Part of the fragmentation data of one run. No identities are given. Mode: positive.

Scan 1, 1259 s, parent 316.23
117.119,50
118.987,120
120.994,60
140.970,51
159.008,56
160.934,72
173.131,93
206.867,56
214.056,49
241.886,152
246.117,132
255.247,64
255.982,105
257.141,48
258.100,132
270.267,86
275.229,105
280.087,49
298.202,999
299.085,399
300.218,57
307.315,71

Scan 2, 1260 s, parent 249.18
101.007,27
108.973,73
136.988,83
157.087,47
167.180,71
175.039,999
176.153,52
177.198,25
178.194,21
189.225,34
191.086,49
192.978,343
202.960,64
207.066,42
208.904,55
213.090,23
216.998,28
225.818,30
226.843,24
231.182,977
233.033,157
233.996,42

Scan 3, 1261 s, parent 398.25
197.099,128
205.209,128
220.150,128
222.038,139
227.874,111
231.085,165
247.134,359
259.069,166
261.308,235
273.334,97
275.339,194
278.317,264
280.179,142
313.186,212
327.297,209
331.197,145
336.671,219
338.306,179
345.271,999
366.086,163
380.062,347
380.867,115

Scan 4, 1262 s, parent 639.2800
277.915,447
327.344,331
437.191,160
473.536,170
498.922,620
504.002,374
512.452,177
517.037,226
534.108,730
538.509,291
541.261,509
552.750,53
558.333,599
566.796,260
578.195,371
580.152,410
581.320,826
602.377,148
603.422,233
621.325,999

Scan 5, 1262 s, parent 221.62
87.990,93
119.125,123
133.110,127
140.048,140
144.861,153
148.144,118
151.085,173
161.031,999
162.200,98
162.924,575
165.083,100
175.087,209
175.992,253
177.103,192
178.079,465
179.063,232
180.070,262
181.007,416
192.158,129
193.223,210
201.083,337
202.982,653

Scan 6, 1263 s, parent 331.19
107.042,46
144.973,83
173.199,82
187.153,121
203.059,79
227.094,49
231.069,47
239.211,51
253.242,46
260.321,37
266.944,57
271.253,225
277.083,36
281.254,172
285.098,62
289.125,81
295.262,310
299.264,217
303.343,57
313.269,999
323.906,40
331.190,287

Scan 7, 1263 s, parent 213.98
87.909,111
89.110,56
95.005,83
98.986,61
107.012,78
118.982,66
120.960,122
124.880,64
156.996,126
164.089,56
166.985,97
170.074,191
171.036,999
173.087,309
177.197,420
185.213,257
186.116,73
193.160,145
195.118,337
196.001,147
197.206,60
199.149,60

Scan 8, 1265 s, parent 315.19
119.029,80
125.057,52
134.881,51
141.171,58
143.106,56
161.195,51
169.123,62
185.089,121
219.024,124
237.264,80
241.131,438
243.167,104
243.974,67
251.174,67
255.034,76
258.791,84
269.196,119
273.181,74
273.825,78
279.174,153
297.233,999
298.291,86

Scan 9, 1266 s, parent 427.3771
128.961,221
147.029,21
152.971,57
259.040,52
268.273,54
269.066,999
277.031,34
287.164,338
299.276,88
305.161,32
308.703,22
313.041,21
315.070,93
357.754,44
391.223,67
409.191,231
410.301,105

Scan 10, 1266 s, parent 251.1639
139.029,22
140.024,23
167.864,21
195.039,623
196.068,999
207.029,26
210.802,72
234.093,92

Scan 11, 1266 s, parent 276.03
118.943,105
145.007,129
157.165,148
162.165,157
169.943,192
173.197,662
174.971,169
183.047,309
196.937,169
202.090,167
215.189,346
219.038,105
229.231,251
230.239,205
234.901,999
239.202,589
244.132,110
248.120,714
249.245,112
252.909,202
257.247,590
258.212,570

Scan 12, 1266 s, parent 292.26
90.945,20
98.949,24
104.931,26
168.004,35
183.958,24
207.989,35
219.151,999
224.068,127
229.869,66
233.161,34
237.087,40
246.171,35
248.164,76
250.886,122
256.078,164
258.044,23
259.843,26
264.210,92
274.175,266
275.250,23
279.795,43

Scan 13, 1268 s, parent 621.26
213.130,260
239.060,226
241.130,266
279.114,176
281.052,249
304.973,148
329.237,202
371.449,103
381.374,124
415.032,128
436.729,172
469.331,126
475.477,200
507.084,229
511.333,292
529.241,169
563.573,353
575.149,999
585.777,111
597.741,667
603.035,554
612.348,266

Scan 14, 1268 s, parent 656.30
207.250,34
212.902,229
223.213,70
247.285,68
345.314,161
350.842,250
421.278,87
422.154,163
481.262,999
482.082,527
499.240,162
511.118,96
549.539,129
559.280,377
563.230,605
564.944,165
587.633,77
588.444,177
599.082,464
610.911,149
639.001,202
639.539,181

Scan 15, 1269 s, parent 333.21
145.128,38
149.141,37
175.108,47
187.106,63
189.044,33
201.252,31
225.085,40
237.015,37
243.026,39
251.184,110
255.248,210
259.064,36
261.030,76
262.190,49
273.249,78
275.334,34
287.253,68
291.087,40
297.246,136
301.220,30
311.366,97
315.147,999

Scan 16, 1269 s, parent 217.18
72.914,78
119.956,32
122.893,61
127.038,151
129.122,35
136.843,35
143.165,126
146.811,67
149.112,44
154.866,59
157.055,284
160.886,112
170.915,219
175.012,330
175.939,456
185.132,247
189.183,176
196.106,148
199.084,999
200.027,93
202.230,51
204.866,87

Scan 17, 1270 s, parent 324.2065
211.241,24
213.199,51
268.226,245
269.100,999
279.029,38
307.017,64

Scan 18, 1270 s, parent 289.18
105.081,154
119.048,257
145.116,326
161.097,180
171.150,179
175.112,187
180.997,193
187.137,303
197.185,179
199.140,255
205.233,205
213.216,163
215.165,357
217.164,224
230.136,156
233.139,182
242.935,194
246.943,262
248.082,486
253.312,403
259.075,188
271.183,999

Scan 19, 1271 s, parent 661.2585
195.058,70
237.176,36
251.142,39
339.087,178
345.320,26
431.193,21
442.336,30
507.301,999
508.186,105
543.232,30
551.283,51
561.387,35
569.217,157
577.067,48
579.508,34
587.459,68
591.129,107
614.837,43
622.903,22
625.220,31
643.224,188

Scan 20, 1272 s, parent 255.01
87.879,999
94.998,26
100.116,25
123.084,29
130.145,55
140.989,45
157.059,29
163.199,31
171.983,23
173.069,24
176.051,29
177.005,27
194.906,41
197.227,31
198.986,26
205.134,29
209.052,51
211.138,76
213.222,49
227.175,25
236.129,320
237.133,623

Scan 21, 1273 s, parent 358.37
106.043,201
160.139,67
178.033,96
185.102,77
248.075,104
269.849,200
297.296,135
299.165,107
314.365,156
315.241,91
316.935,999
318.133,66
321.752,111
326.140,79
331.013,65
331.940,197
341.357,880

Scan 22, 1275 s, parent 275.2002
104.925,82
119.010,114
130.996,79
132.978,127
144.962,82
146.989,168
159.049,305
161.000,141
169.121,124
171.125,117
173.126,735
175.175,76
183.046,175
187.131,87
197.141,199
201.103,79
211.110,95
213.094,108
215.111,135
229.128,258
239.163,999
257.093,754

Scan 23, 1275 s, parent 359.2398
155.078,103
185.062,31
204.802,25
231.119,54
244.964,42
254.905,34
279.815,40
299.238,71
301.146,24
317.809,90
323.033,77
323.663,28
327.153,30
340.380,999
341.222,329
350.415,23

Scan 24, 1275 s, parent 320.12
149.121,131
178.965,80
179.850,178
187.129,88
195.127,84
200.188,325
211.126,40
225.947,287
227.862,119
252.119,93
261.928,135
270.759,146
274.320,120
275.330,89
276.096,134
279.164,388
286.246,219
289.198,90
292.345,490
297.168,122
302.321,999
302.994,274

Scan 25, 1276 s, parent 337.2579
102.969,48
174.889,68
263.001,22
279.165,30
291.261,45
319.232,999
320.335,184

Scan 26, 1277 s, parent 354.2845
102.982,738
104.043,143
174.977,999
175.943,447
277.014,25
313.155,30
319.315,22
327.165,26
336.751,277
337.402,86
337.971,140

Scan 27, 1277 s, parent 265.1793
80.906,34
94.869,21
100.059,32
106.891,21
134.956,346
137.134,47
152.864,26
163.100,55
183.131,79
185.048,463
190.996,692
200.890,29
209.056,999
215.224,32
219.177,181
223.055,23
229.137,80
247.125,499

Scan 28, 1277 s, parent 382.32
174.932,999
187.228,87
189.141,116
233.100,198
245.293,90
282.953,426
285.123,106
290.078,248
301.172,241
302.793,162
319.169,203
324.046,53
329.289,71
336.280,83
337.033,61
337.951,63
341.110,778
350.169,270
354.369,67
358.785,284
364.326,590
365.294,516

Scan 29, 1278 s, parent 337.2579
103.053,62
155.018,34
175.090,59
175.858,43
210.998,28
213.250,24
227.067,23
242.124,35
256.227,205
267.244,40
277.144,23
290.882,37
295.120,26
296.945,95
302.317,25
307.059,50
309.307,33
319.237,999
320.178,941
321.203,172
321.774,86
322.284,43

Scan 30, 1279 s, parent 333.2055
135.128,41
149.008,130
157.959,22
178.951,28
205.155,72
207.071,63
223.182,66
257.211,52
263.244,91
266.931,39
270.996,25
277.254,64
281.159,44
289.270,166
290.083,25
291.340,30
299.293,271
304.902,23
305.824,40
311.667,40
317.133,999
321.391,31

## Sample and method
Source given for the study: sea water
Acquired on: TSQ Vantage (Thermo Scientific)
Method: reverse phase LC, TSQ Vantage SRM, ESI
Setting: coastal bay, surface water
Material: surface seawater
Dataset: MetaboLights MTBLS293 - GNPS Metabolites from surface seawater collected in Narragansett Bay
